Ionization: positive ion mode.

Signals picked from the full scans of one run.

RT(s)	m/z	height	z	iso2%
711	186.965	3.0e1	-	-
711	101.069	1.0e1	-	-
711	245.876	6.1e0	-	-
712	165.993	1.4e1	-	-
712	114.016	5.1e0	-	-
712	127.971	5.1e0	-	-
713	496.344	4.6e1	-	-
713	184.988	2.9e1	-	-
713	125.973	1.1e1	-	-
713	167.984	5.1e0	-	-
713	115.967	2.7e1	-	-
713	169.983	1.4e1	-	-
713	102.093	1.0e1	-	-
714	128.951	2.0e1	-	-
714	156.989	1.0e1	-	-
714	523.276	5.1e0	-	-
715	110.522	1.1e1	-	-
715	108.962	5.1e0	-	-
715	126.963	5.1e0	-	-
716	261.224	1.2e1	-	-
716	142.992	8.1e0	-	-
716	111.966	7.1e0	-	-
716	433.237	3.3e1	-	-
716	143.961	3.2e1	-	-
716	178.996	8.1e0	-	-
716	114.075	5.1e0	-	-
717	110.020	4.1e1	-	-
717	507.279	1.6e1	-	-
717	415.229	1.3e1	-	-
718	572.442	2.5e1	-	-
718	241.889	2.5e1	-	-
718	137.965	1.0e1	-	-
718	101.507	1.0e1	-	-
718	434.249	1.0e1	-	-
718	109.967	5.1e0	-	-
718	158.964	4.3e1	-	-
718	143.965	3.5e1	-	-
719	112.517	2.0e1	-	-
719	415.318	1.2e1	-	-
719	313.245	1.6e1	-	-
719	138.984	8.1e0	-	-
719	153.975	7.1e0	-	-
720	184.991	3.1e1	-	-
720	143.961	3.6e1	-	-
720	102.510	7.1e0	-	-
721	140.998	3.0e1	-	-
721	529.416	2.3e1	-	-
721	512.427	2.1e1	-	-
721	154.968	1.1e1	-	-
721	125.970	1.1e1	-	-
721	101.070	1.1e1	-	-
721	542.445	1.0e1	-	-
721	112.964	1.0e1	-	-
721	107.072	5.9e0	-	-
722	485.384	3.8e1	-	-
722	468.390	3.6e1	-	-
722	151.096	7.8e0	-	-
722	460.343	7.1e0	-	-
722	196.000	6.1e0	-	-
722	113.518	6.1e0	-	-
723	352.315	2.8e1	-	-
723	381.348	2.5e1	-	-
723	111.984	1.2e1	-	-
723	292.273	1.0e1	-	-
724	367.327	2.3e1	-	-
724	145.954	1.7e1	-	-
725	411.354	2.4e1	-	-
725	130.966	2.3e1	-	-
725	101.008	8.1e0	-	-
725	178.993	5.9e0	-	-
726	140.994	2.2e1	-	-
726	124.956	6.1e0	-	-
728	102.509	6.7e0	-	-
728	158.962	3.6e1	-	-
728	100.014	1.2e1	-	-
728	114.974	6.1e0	-	-
729	371.282	2.0e1	-	-
729	101.072	1.0e1	-	-
729	159.971	7.1e0	-	-
729	195.995	6.1e0	-	-
729	161.103	5.1e0	-	-
730	112.960	1.1e1	-	-
730	262.157	1.0e1	-	-
730	336.314	8.4e0	-	-
731	576.405	1.3e1	-	-
731	102.035	5.4e0	-	-
731	114.019	5.1e0	-	-
731	100.955	5.8e0	-	-
732	243.886	1.9e1	-	-
732	114.077	6.8e0	-	-
732	350.322	1.1e1	-	-
733	141.000	2.3e1	-	-
733	113.016	1.9e1	-	-
733	137.967	1.0e1	-	-
733	115.967	2.5e1	-	-
733	579.291	2.4e1	-	-
734	128.954	2.0e1	-	-
734	393.306	6.6e0	-	-
734	155.980	6.1e0	-	-
735	101.509	1.2e1	-	-
735	405.259	9.1e0	-	-
735	124.958	5.1e0	-	-
735	114.018	9.1e0	-	-
735	313.912	8.4e0	-	-
735	295.230	6.1e0	-	-
736	138.987	1.1e1	-	-
736	111.521	3.9e1	-	-
736	101.010	6.1e0	-	-
737	100.014	1.6e1	-	-
737	102.509	6.1e0	-	-
737	204.989	5.9e0	-	-
738	114.010	6.1e0	-	-
739	108.963	8.0e0	-	-
739	102.011	6.1e0	-	-
739	114.080	6.1e0	-	-
739	240.877	5.1e0	-	-
739	158.964	3.8e1	-	-
739	143.965	3.6e1	-	-
739	165.993	1.7e1	-	-
739	112.959	1.1e1	-	-
739	110.518	7.9e0	-	-
740	130.004	7.4e0	-	-
740	424.357	5.1e0	-	-
740	102.129	8.1e0	-	-
740	167.990	5.4e0	-	-
741	114.970	6.9e0	-	-
742	241.892	2.5e1	-	-
742	158.007	1.1e1	-	-
743	101.073	1.5e1	-	-
743	101.012	1.2e1	-	-
743	371.294	9.1e0	-	-
743	600.477	6.1e0	-	-
743	201.015	1.2e1	-	-
743	130.015	7.1e0	-	-
743	109.021	5.1e0	-	-
743	102.506	5.1e0	-	-
744	115.965	2.7e1	-	-
744	100.013	1.8e1	-	-
744	223.997	1.3e1	-	-
744	126.968	1.1e1	-	-
744	178.997	9.1e0	-	-
744	145.951	2.5e1	-	-
744	243.887	2.0e1	-	-
744	114.018	8.1e0	-	-
745	143.962	4.2e1	-	-
745	138.976	1.3e1	-	-
745	113.016	2.1e1	-	-
746	184.988	4.1e1	-	-
746	144.984	1.2e1	-	-
746	244.890	5.1e0	-	-
746	102.005	6.1e0	-	-
747	113.966	4.4e1	-	-
748	241.885	2.8e1	-	-
748	101.007	7.1e0	-	-
748	113.019	2.1e1	-	-
748	125.962	5.1e0	-	-
749	124.970	6.1e0	-	-
749	143.966	4.1e1	-	-
749	335.262	3.7e1	-	-
749	256.921	7.1e0	-	-
749	291.890	5.1e0	-	-
750	182.974	3.9e1	-	-
750	223.991	1.3e1	-	-
750	167.988	5.1e0	-	-
751	243.891	2.1e1	-	-
751	126.972	5.6e0	-	-
751	102.031	5.1e0	-	-
751	109.026	5.1e0	-	-
751	184.989	3.8e1	-	-
751	101.508	1.0e1	-	-
751	169.978	7.1e0	-	-
752	108.961	7.1e0	-	-
752	130.967	1.6e1	-	-
753	158.963	2.8e1	-	-
753	473.359	1.4e1	-	-
753	156.990	8.1e0	-	-
753	512.423	1.5e1	-	-
753	137.971	1.5e1	-	-
753	110.521	7.1e0	-	-
753	201.971	5.1e0	-	-
754	159.966	8.1e0	-	-
754	171.150	6.1e0	-	-
755	144.977	1.1e1	-	-
755	130.004	6.1e0	-	-
755	243.887	2.2e1	-	-
755	512.413	1.9e1	-	-
755	114.078	6.1e0	-	-
756	140.995	3.2e1	-	-
756	145.957	1.6e1	-	-
756	130.969	1.1e1	-	-
757	335.256	9.1e0	-	-
757	114.973	6.1e0	-	-
758	102.091	1.1e1	-	-
759	117.962	1.6e1	-	-
759	272.890	7.1e0	-	-
760	124.961	6.1e0	-	-
760	115.969	2.7e1	-	-
760	100.013	1.4e1	-	-
760	114.023	7.4e0	-	-
760	482.416	5.1e0	-	-
761	182.975	3.7e1	-	-
761	241.890	2.7e1	-	-
761	126.969	1.0e1	-	-
761	161.970	7.1e0	-	-
761	114.077	9.1e0	-	-
761	282.918	8.1e0	-	-
761	102.036	5.1e0	-	-
762	101.075	2.2e1	-	-
762	512.418	1.3e1	-	-
762	101.010	1.2e1	-	-
762	169.979	7.0e0	-	-
762	128.957	1.8e1	-	-
762	112.964	9.1e0	-	-
763	101.510	1.4e1	-	-
763	113.017	2.6e1	-	-
763	110.521	8.3e0	-	-
764	143.961	3.6e1	-	-
764	102.085	6.5e0	-	-
764	103.960	6.1e0	-	-
764	274.864	8.1e0	-	-
764	114.081	7.1e0	-	-
764	517.393	6.1e0	-	-
764	188.998	5.1e0	-	-
765	111.523	4.1e1	-	-
765	284.916	1.1e1	-	-
765	165.987	1.6e1	-	-
765	438.393	8.1e0	-	-
765	244.891	5.1e0	-	-
766	154.970	2.5e1	-	-
766	195.994	1.1e1	-	-
766	130.011	5.1e0	-	-
766	243.888	1.7e1	-	-
766	102.092	9.1e0	-	-
766	244.891	5.1e0	-	-
767	114.971	1.1e1	-	-
767	149.969	5.4e0	-	-
767	112.967	8.0e0	-	-
768	128.961	1.3e1	-	-
768	137.971	1.3e1	-	-
768	101.014	1.2e1	-	-
768	140.959	1.5e1	-	-
768	109.967	5.1e0	-	-
769	429.327	3.0e1	-	-
769	143.964	4.7e1	-	-
769	394.366	8.1e0	-	-
770	241.889	2.8e1	-	-
770	145.962	2.1e1	-	-
770	125.972	1.2e1	-	-
770	512.409	1.0e1	-	-
771	101.071	1.5e1	-	-
771	114.968	8.1e0	-	-
771	101.968	8.1e0	-	-
771	110.019	4.1e1	-	-
771	128.954	1.5e1	-	-
772	114.014	7.7e0	-	-
773	408.366	1.1e1	-	-
773	143.961	3.9e1	-	-
773	102.092	1.0e1	-	-
773	468.398	7.1e0	-	-
774	114.077	7.1e0	-	-
774	386.297	6.1e0	-	-
774	159.971	6.1e0	-	-
774	169.970	5.1e0	-	-
774	313.910	9.1e0	-	-
775	113.968	3.6e1	-	-
775	158.962	3.0e1	-	-
775	429.322	1.6e1	-	-
775	142.997	1.2e1	-	-
776	201.001	9.5e0	-	-
776	124.960	6.1e0	-	-
776	100.013	2.6e1	-	-
777	109.518	5.1e0	-	-
778	128.951	1.2e1	-	-
778	110.519	7.1e0	-	-
778	295.900	6.1e0	-	-
778	140.959	1.6e1	-	-
778	137.971	1.4e1	-	-
778	108.959	5.1e0	-	-
779	562.205	7.1e0	-	-
779	130.013	6.1e0	-	-
779	154.967	1.6e1	-	-
780	491.278	1.9e1	-	-
780	117.960	1.0e1	-	-
780	153.974	7.8e0	-	-
780	489.256	6.1e0	-	-
780	158.965	2.3e1	-	-
781	531.274	1.8e1	-	-
781	137.966	1.1e1	-	-
781	142.996	1.0e1	-	-
781	110.019	3.8e1	-	-
781	338.279	2.8e1	-	-
781	145.957	2.0e1	-	-
781	114.080	8.1e0	-	-
782	112.518	2.9e1	-	-
782	113.017	2.7e1	-	-
782	128.955	1.7e1	-	-
782	141.004	2.7e1	-	-
782	102.507	6.1e0	-	-
782	127.969	5.1e0	-	-
783	101.510	1.0e1	-	-
784	114.016	1.2e1	-	-
784	138.976	1.0e1	-	-
784	634.465	5.1e0	-	-
784	158.966	3.2e1	-	-
785	141.989	2.3e1	-	-
785	223.992	2.1e1	-	-
785	313.908	1.0e1	-	-
785	340.354	8.1e0	-	-
785	114.971	5.4e0	-	-
785	114.010	5.3e0	-	-
786	182.974	3.4e1	-	-
786	100.959	1.0e1	-	-
786	157.999	9.1e0	-	-
787	137.975	1.8e1	-	-
787	267.905	5.5e0	-	-
788	100.011	2.1e1	-	-
788	125.968	1.3e1	-	-
788	144.988	1.1e1	-	-
788	151.975	5.1e0	-	-
789	101.511	1.2e1	-	-
789	102.127	7.4e0	-	-
789	101.011	1.2e1	-	-
790	140.997	3.4e1	-	-
790	130.963	8.1e0	-	-
790	124.961	7.1e0	-	-
791	145.956	2.3e1	-	-
791	335.279	6.1e0	-	-
791	112.516	2.6e1	-	-
791	125.972	1.2e1	-	-
791	130.966	8.1e0	-	-
792	109.523	7.1e0	-	-
792	110.527	6.1e0	-	-
792	153.965	7.8e0	-	-
793	114.014	1.0e1	-	-
794	167.990	5.1e0	-	-
795	117.965	1.5e1	-	-
795	128.957	1.0e1	-	-
795	256.914	1.0e1	-	-
795	531.377	1.2e1	-	-
795	114.976	5.1e0	-	-
796	247.882	5.1e0	-	-
796	115.967	3.4e1	-	-
796	100.014	1.8e1	-	-
797	241.885	3.2e1	-	-
797	284.913	1.5e1	-	-
797	144.982	1.4e1	-	-
798	100.962	1.0e1	-	-
798	246.888	5.1e0	-	-
798	489.175	5.1e0	-	-
798	113.016	2.9e1	-	-
798	145.957	2.1e1	-	-
798	128.954	1.2e1	-	-
798	112.969	6.4e0	-	-
799	101.074	1.8e1	-	-
799	185.988	9.1e0	-	-
799	256.920	1.4e1	-	-
799	286.913	1.0e1	-	-
799	137.962	1.0e1	-	-
799	178.993	9.5e0	-	-
800	113.521	8.1e0	-	-
800	100.010	1.6e1	-	-
800	149.021	7.3e0	-	-
801	158.966	2.6e1	-	-
801	417.244	2.1e1	-	-
801	102.508	5.1e0	-	-
801	337.274	4.1e1	1	-
802	112.520	2.8e1	-	-
802	113.019	2.6e1	-	-
802	114.019	7.6e0	-	-
802	113.965	2.9e1	-	-
802	101.511	1.4e1	-	-
802	153.961	1.3e1	-	-
802	102.130	1.1e1	-	-
803	117.953	8.1e0	-	-
803	239.889	5.1e0	-	-
803	242.885	5.1e0	-	-
803	241.890	2.8e1	-	-
803	142.989	1.8e1	-	-
803	158.003	7.1e0	-	-
804	243.890	3.1e1	-	-
804	156.994	1.1e1	-	-
804	246.882	8.1e0	-	-
804	102.087	6.1e0	-	-
805	184.988	4.7e1	-	-
805	111.523	4.3e1	-	-
805	125.971	1.4e1	-	-
805	101.077	1.3e1	-	-
805	101.509	1.1e1	-	-
805	109.516	5.1e0	-	-
806	101.072	1.7e1	-	-
806	114.969	6.1e0	-	-
807	140.994	3.8e1	-	-
807	158.962	1.9e1	-	-
807	142.993	1.7e1	-	-
808	229.154	5.1e0	-	-
808	188.980	5.1e0	-	-
809	128.956	1.1e1	-	-
809	144.994	9.1e0	-	-
809	111.117	9.1e0	-	-
810	182.971	4.3e1	-	-
